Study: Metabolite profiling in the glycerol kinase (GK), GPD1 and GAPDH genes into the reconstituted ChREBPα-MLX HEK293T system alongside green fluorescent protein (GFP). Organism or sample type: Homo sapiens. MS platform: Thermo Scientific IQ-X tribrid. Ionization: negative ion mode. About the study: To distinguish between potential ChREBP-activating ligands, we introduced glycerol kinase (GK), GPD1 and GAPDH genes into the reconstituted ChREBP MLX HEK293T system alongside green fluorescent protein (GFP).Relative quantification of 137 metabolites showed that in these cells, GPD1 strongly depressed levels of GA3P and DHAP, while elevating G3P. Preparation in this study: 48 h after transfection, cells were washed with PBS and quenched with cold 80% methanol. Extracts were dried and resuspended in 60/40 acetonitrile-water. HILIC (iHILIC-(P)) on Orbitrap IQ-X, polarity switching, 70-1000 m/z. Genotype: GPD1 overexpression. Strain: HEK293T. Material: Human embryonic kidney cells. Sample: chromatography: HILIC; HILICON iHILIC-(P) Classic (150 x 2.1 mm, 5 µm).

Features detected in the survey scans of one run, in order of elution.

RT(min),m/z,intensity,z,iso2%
4.26,555.114,3.2e4,-,-
4.26,103.015,3.1e4,-,-
4.26,485.192,2.8e4,-,-
4.26,78.959,2.5e4,-,-
4.26,116.929,2.1e4,-,-
4.26,137.940,2.1e4,-,-
4.26,343.097,2.1e4,-,-
4.26,101.061,1.9e4,-,-
4.26,93.035,1.9e4,-,-
4.26,462.032,1.6e4,-,-
4.26,571.088,1.6e4,-,-
4.26,219.077,1.6e4,-,-
4.26,597.082,1.5e4,-,-
4.26,77.970,1.5e4,-,-
4.26,240.049,1.5e4,-,-
4.26,317.015,1.4e4,-,-
4.28,165.991,9.6e4,-,-
4.28,430.084,6.0e4,-,-
4.28,301.042,4.8e4,-,-
4.28,539.140,4.2e4,1,-
4.28,100.986,3.3e4,-,-
4.28,201.113,2.4e4,-,-
4.28,330.130,2.1e4,-,-
4.31,176.002,1.1e5,-,-
4.31,119.035,8.1e4,-,-
4.31,253.050,5.5e4,-,-
4.31,296.100,2.0e4,-,-
4.33,322.114,2.4e5,1,-
4.33,173.082,5.5e4,-,-
4.33,560.212,5.2e4,1,-
4.33,208.028,3.1e4,-,-
4.33,237.080,2.9e4,-,-
4.36,189.040,2.2e5,1,-
4.36,128.029,1.9e5,-,-
4.36,199.072,7.1e4,-,-
4.36,159.066,2.7e4,-,-
4.36,493.137,2.1e4,-,-
4.36,129.019,1.9e4,-,-
4.36,384.081,1.6e4,-,-
4.36,360.071,1.4e4,-,-
4.38,196.073,5.1e4,-,-
4.38,368.107,2.8e4,-,-
4.38,477.163,2.4e4,-,-
4.38,218.080,1.9e4,-,-
4.38,250.108,1.5e4,-,-
4.41,221.012,8.5e4,-,-
4.41,146.038,4.0e4,-,-
4.41,243.067,1.8e4,-,-
4.43,301.085,1.3e5,1,13
4.43,84.045,1.3e5,-,-
4.43,72.045,1.0e5,-,-
4.43,75.009,7.5e4,-,-
4.43,244.063,6.4e4,-,-
4.43,230.048,3.9e4,-,-
4.43,313.044,3.0e4,-,-
4.43,300.088,2.6e4,-,-
4.43,422.100,2.0e4,-,-
4.46,297.070,7.3e4,1,14
4.46,406.126,3.6e4,-,-
4.46,315.081,2.1e4,-,-
4.48,146.051,1.1e5,-,-
4.48,304.084,7.5e4,-,-
4.48,173.057,4.9e4,-,-
4.48,146.054,3.8e4,-,-
4.48,128.049,3.2e4,-,-
4.48,74.026,1.7e4,-,-
4.48,74.026,1.4e4,-,-
4.51,87.009,1.6e5,-,-
4.51,146.048,1.6e5,-,-
4.51,192.066,8.7e4,-,-
4.51,73.029,6.7e4,-,-
4.51,72.009,5.8e4,-,-
4.51,692.321,4.6e4,1,11
4.51,193.071,3.9e4,-,-
4.51,144.103,2.0e4,-,-
4.51,307.084,1.9e4,-,-
4.51,277.123,1.8e4,-,-
4.51,103.015,1.4e4,-,-
4.51,113.024,1.4e4,-,-
4.53,192.033,2.0e5,1,-
4.53,139.051,7.2e4,-,-
4.53,225.972,4.4e4,1,-
4.53,165.069,3.7e4,-,-
4.53,204.064,3.3e4,-,-
4.55,185.057,3.9e4,-,-
4.55,271.959,1.6e4,-,-
4.58,297.009,1.2e5,1,94
4.58,268.996,3.5e4,-,-
4.58,266.998,3.3e4,-,-
4.58,283.068,2.3e4,-,-
4.60,221.012,5.6e4,-,-
4.60,227.970,4.5e4,-,-
4.60,178.844,1.7e4,-,-
4.60,180.842,1.4e4,-,-
4.63,187.042,1.6e5,-,-
4.63,128.030,8.4e4,-,-
4.63,140.919,4.4e4,-,-
4.63,128.028,4.1e4,-,-
4.63,142.917,4.0e4,-,-
4.63,186.046,3.6e4,-,-
4.63,247.063,2.0e4,-,-
4.63,128.020,1.5e4,-,-
4.65,237.080,2.3e4,-,-
4.65,113.061,1.9e4,-,-
4.68,76.970,1.8e5,-,-
4.68,282.993,1.0e5,-,-
4.68,284.991,9.2e4,1,-
4.68,441.166,7.0e4,1,-
4.68,135.066,2.3e4,-,-
4.70,203.067,2.4e5,1,-
4.70,173.057,9.9e4,1,-
4.70,113.036,7.0e4,-,-
4.70,96.977,3.4e4,-,-
4.70,275.047,2.9e4,-,-
4.70,176.072,2.8e4,-,-
4.73,157.025,1.4e5,-,-
4.78,126.905,7.5e4,-,-
4.78,155.046,3.9e4,-,-
4.81,514.672,2.5e4,2,-
4.83,170.997,2.3e4,-,-
4.83,254.698,1.9e4,-,-
4.86,184.002,2.1e4,-,-
4.89,76.970,1.2e5,-,-
4.89,166.054,9.8e4,-,-
4.89,187.042,8.6e4,-,-
4.89,165.019,2.9e4,1,-
4.89,501.665,2.4e4,2,-
4.89,245.971,2.2e4,-,-
4.89,186.046,2.0e4,-,-
4.89,315.081,2.0e4,-,-
4.89,160.949,1.4e4,-,-
4.89,320.092,1.4e4,-,-
4.91,194.906,2.5e4,-,-
4.96,487.649,3.0e4,2,-
4.99,152.996,1.4e5,1,-
4.99,171.066,4.9e4,-,-
4.99,389.125,4.7e4,-,-
4.99,168.028,4.0e4,-,-
4.99,130.078,2.2e4,-,-
4.99,105.019,1.7e4,-,-
5.01,101.024,1.5e5,-,-
5.01,158.082,1.4e5,1,-
5.01,130.082,9.4e4,-,-
5.01,122.968,3.4e4,-,-
5.01,170.080,2.5e4,-,-
5.01,138.941,2.5e4,-,-
5.01,173.008,2.3e4,-,-
5.04,130.094,6.3e4,-,-
5.04,225.024,3.5e4,-,-
5.04,276.089,1.6e4,-,-
5.06,114.056,1.7e5,1,-
5.06,84.045,1.4e5,-,-
5.06,146.051,1.3e5,-,-
5.06,88.040,1.2e5,-,-
5.06,146.049,1.2e5,-,-
5.06,298.079,1.2e5,1,-
5.06,116.960,1.1e5,-,-
5.06,146.052,1.0e5,-,-
5.06,102.056,9.9e4,-,-
5.06,72.045,9.5e4,-,-
5.06,100.986,9.0e4,-,-
5.06,178.072,8.9e4,-,-
5.06,71.014,7.7e4,-,-
5.06,131.084,7.5e4,-,-
5.06,267.073,7.1e4,-,-
5.06,269.054,6.8e4,-,-
5.06,140.996,6.2e4,-,-
5.06,196.073,5.7e4,-,-
5.06,152.023,4.6e4,-,-
5.06,108.020,4.3e4,-,-
5.06,96.977,4.3e4,-,-
5.06,105.019,3.9e4,-,-
5.06,78.959,3.2e4,-,-
5.06,146.055,2.9e4,-,-
5.06,147.043,2.7e4,-,-
5.06,121.041,2.6e4,-,-
5.06,117.056,2.6e4,-,-
5.06,99.028,2.3e4,-,-
5.06,88.988,2.1e4,-,-
5.06,301.085,2.0e4,-,-
5.06,204.004,2.0e4,-,-
5.06,271.051,1.9e4,-,-
5.06,146.057,1.9e4,-,-
5.06,93.035,1.8e4,-,-
5.06,128.038,1.7e4,-,-
5.06,143.046,1.6e4,-,-
5.06,70.030,1.5e4,-,-
5.06,127.076,1.4e4,-,-
5.09,152.048,3.8e4,-,-
5.14,187.042,1.9e5,1,-
5.14,186.045,4.3e4,-,-
5.14,346.055,2.1e4,-,-
5.17,96.977,1.6e4,-,-
5.17,113.061,1.6e4,-,-
5.17,202.108,1.5e4,-,-
5.19,644.316,1.5e4,-,-
5.22,233.078,1.3e5,1,-
5.22,134.074,5.1e4,-,-
5.22,228.010,2.4e4,-,-
5.22,136.071,1.8e4,-,-
5.22,274.062,1.5e4,-,-
5.24,184.098,2.2e5,1,-
5.24,256.094,5.9e4,1,-
5.24,120.012,4.8e4,-,-
5.24,195.044,3.7e4,-,-
5.24,130.096,2.8e4,-,-
5.24,95.061,1.8e4,-,-
5.24,224.023,1.7e4,-,-
5.24,244.094,1.6e4,-,-
5.24,251.115,1.5e4,-,-
5.27,187.042,1.1e5,-,-
5.27,218.103,1.0e5,1,-
5.27,158.082,7.1e4,1,-
5.27,169.834,5.4e4,-,-
5.27,197.808,5.3e4,-,-
5.27,159.077,5.3e4,-,-
5.27,221.012,5.0e4,-,-
5.27,167.836,4.9e4,-,-
5.27,195.811,4.1e4,-,-
5.27,190.072,3.3e4,-,-
5.27,171.831,2.7e4,-,-
5.27,186.045,2.5e4,-,-
5.27,199.805,2.4e4,-,-
5.27,685.200,1.6e4,1,-
5.29,130.092,1.0e5,1,38
5.29,130.094,5.0e4,1,77
5.29,302.066,4.6e4,-,-
5.29,266.089,3.4e4,-,-
5.29,131.084,3.0e4,-,-
5.29,174.041,1.9e4,-,-
5.29,304.063,1.6e4,-,-
5.32,321.109,6.2e4,-,-
5.32,275.104,3.4e4,-,-
5.34,185.093,8.5e4,1,-
5.34,293.115,4.5e4,-,-
5.34,268.901,4.1e4,-,-
5.34,170.997,3.9e4,-,-
5.34,270.898,2.1e4,-,-
5.34,199.038,1.9e4,-,-
5.37,215.104,7.2e4,1,-
5.37,364.151,2.2e4,-,-
5.37,286.070,1.9e4,-,-
5.39,287.125,4.4e4,-,-
5.39,322.114,2.2e4,-,-
5.39,416.149,1.8e4,-,-
5.39,292.104,1.5e4,-,-
5.42,215.033,1.6e5,1,33
5.42,169.062,1.4e5,1,-
5.42,145.062,1.2e5,1,-
5.42,127.051,1.0e5,-,-
5.42,189.088,9.7e4,1,-
5.42,265.148,9.2e4,1,-
5.42,125.072,5.4e4,-,-
5.42,184.020,5.0e4,-,-
5.42,194.906,4.8e4,-,-
5.42,163.018,4.6e4,-,-
5.42,241.119,4.5e4,1,-
5.42,100.040,4.3e4,-,-
5.42,392.113,3.5e4,-,-
5.42,738.341,3.2e4,1,-
5.42,375.023,2.9e4,1,-
5.42,392.167,2.9e4,-,-
5.42,87.045,2.7e4,-,-
5.42,221.033,2.7e4,-,-
5.42,215.056,2.6e4,-,-
5.42,291.102,2.5e4,-,-
5.42,143.082,2.5e4,-,-
5.42,417.180,2.3e4,-,-
5.42,237.055,2.2e4,-,-
5.42,297.045,2.2e4,-,-
5.42,188.070,2.0e4,-,-
5.42,201.053,2.0e4,-,-
5.42,186.017,2.0e4,-,-
5.42,170.046,1.6e4,-,-
5.42,122.976,1.5e4,-,-
5.42,272.150,1.5e4,-,-
5.44,191.020,6.0e4,-,-
5.44,258.075,2.9e4,-,-
5.44,160.842,2.8e4,-,-
5.44,162.839,2.5e4,-,-
5.47,376.118,2.2e4,-,-
5.47,327.181,1.9e4,-,-
5.47,175.054,1.8e4,-,-
5.47,245.103,1.8e4,-,-
5.50,246.109,1.3e5,1,-
5.50,219.098,8.0e4,-,-
5.50,304.115,4.2e4,-,-
5.50,259.059,3.1e4,-,-
5.50,260.096,2.4e4,-,-
5.50,402.134,2.2e4,-,-
5.50,309.112,2.1e4,-,-
5.50,313.152,1.7e4,-,-
5.50,155.057,1.6e4,-,-
5.50,333.022,1.5e4,-,-
5.50,234.098,1.4e4,-,-
5.55,310.096,1.6e5,1,-
5.55,190.054,5.0e4,-,-
5.57,265.094,1.9e5,1,5
5.57,411.127,1.9e5,1,-
5.57,259.130,1.6e5,1,-
5.57,184.098,1.5e5,1,-
5.57,246.057,1.1e5,1,36
5.57,330.919,9.8e4,1,49
5.57,87.056,8.5e4,-,-
5.57,129.067,8.0e4,-,-
5.57,454.160,7.8e4,1,35
5.57,293.114,5.5e4,-,-
5.57,276.932,5.5e4,-,-
5.57,116.017,4.9e4,-,-
5.57,330.167,4.8e4,1,-
5.57,367.118,4.8e4,-,-
5.57,262.061,4.8e4,-,-
5.57,204.064,3.9e4,-,-
5.57,242.078,3.3e4,-,-
5.57,212.928,3.2e4,-,-
5.57,178.018,3.0e4,-,-
5.57,279.012,2.9e4,-,-
5.57,329.922,2.9e4,-,-
5.57,183.041,2.6e4,-,-
5.57,756.298,2.5e4,-,-
5.57,309.171,2.4e4,-,-
5.57,343.162,2.4e4,-,-
5.57,190.018,2.2e4,-,-
5.57,170.082,2.0e4,-,-
5.57,293.176,1.8e4,-,-
5.57,350.948,1.7e4,-,-
5.57,249.055,1.7e4,-,-
5.57,380.906,1.6e4,-,-
5.57,283.030,1.6e4,-,-
5.57,213.994,1.5e4,-,-
5.57,365.112,1.5e4,-,-
5.57,99.009,1.5e4,-,-
5.57,345.142,1.4e4,-,-
5.60,87.009,2.4e5,1,-
5.60,153.030,2.1e5,1,-
5.60,76.970,2.1e5,-,-
5.60,110.899,2.1e5,-,-
5.60,74.025,1.6e5,-,-
5.60,180.033,1.3e5,-,-
5.60,312.908,1.2e5,1,45
5.60,237.124,1.1e5,1,-
5.60,198.954,1.0e5,-,-
5.60,239.059,8.9e4,1,34
5.60,78.959,7.5e4,-,-
5.60,212.069,7.0e4,-,-
5.60,102.056,6.6e4,-,-
5.60,85.004,6.6e4,-,-
5.60,277.015,6.2e4,-,-
5.60,201.088,5.8e4,-,-
5.60,671.325,4.9e4,1,-
5.60,252.941,4.8e4,-,-
5.60,447.209,4.8e4,1,-
5.60,142.087,4.6e4,-,-
5.60,135.945,4.5e4,-,-
5.60,114.020,4.4e4,-,-
5.60,160.007,4.3e4,-,-
5.60,75.009,4.3e4,-,-
5.60,258.921,4.3e4,-,-
5.60,336.898,4.2e4,1,-
5.60,306.076,4.1e4,-,-
5.60,80.965,3.3e4,-,-
5.60,311.912,3.2e4,-,-
5.60,112.040,3.2e4,-,-
5.60,261.041,3.2e4,-,-
5.60,154.975,3.2e4,-,-
5.60,114.902,3.1e4,-,-
5.60,329.081,2.8e4,-,-
5.60,78.986,2.8e4,-,-
5.60,71.014,2.8e4,-,-
5.60,197.958,2.5e4,-,-
5.60,99.926,2.5e4,-,-
5.60,154.947,2.4e4,-,-
5.60,342.167,2.4e4,-,-
5.60,199.072,2.4e4,-,-
5.60,176.056,2.4e4,-,-
5.60,131.046,2.4e4,-,-
5.60,254.938,2.2e4,-,-
5.60,116.051,2.1e4,-,-
5.60,196.065,2.1e4,-,-
5.60,347.036,2.1e4,-,-
5.60,73.029,1.9e4,-,-
5.60,329.147,1.9e4,-,-
5.60,236.060,1.9e4,-,-
5.60,140.072,1.7e4,-,-
5.60,85.029,1.7e4,-,-
5.60,242.114,1.7e4,-,-
5.60,172.098,1.7e4,-,-
5.60,125.036,1.6e4,-,-
5.60,228.099,1.6e4,-,-
5.60,264.059,1.5e4,-,-
5.60,236.928,1.4e4,-,-
5.62,209.934,1.3e5,1,38
5.62,287.125,1.0e5,-,-
5.62,185.022,9.7e4,-,-
5.62,169.098,9.0e4,-,-
5.62,283.105,6.8e4,-,-
5.62,274.104,4.5e4,-,-
5.62,180.053,3.7e4,-,-
5.62,234.931,3.4e4,-,-
5.62,187.042,3.3e4,-,-
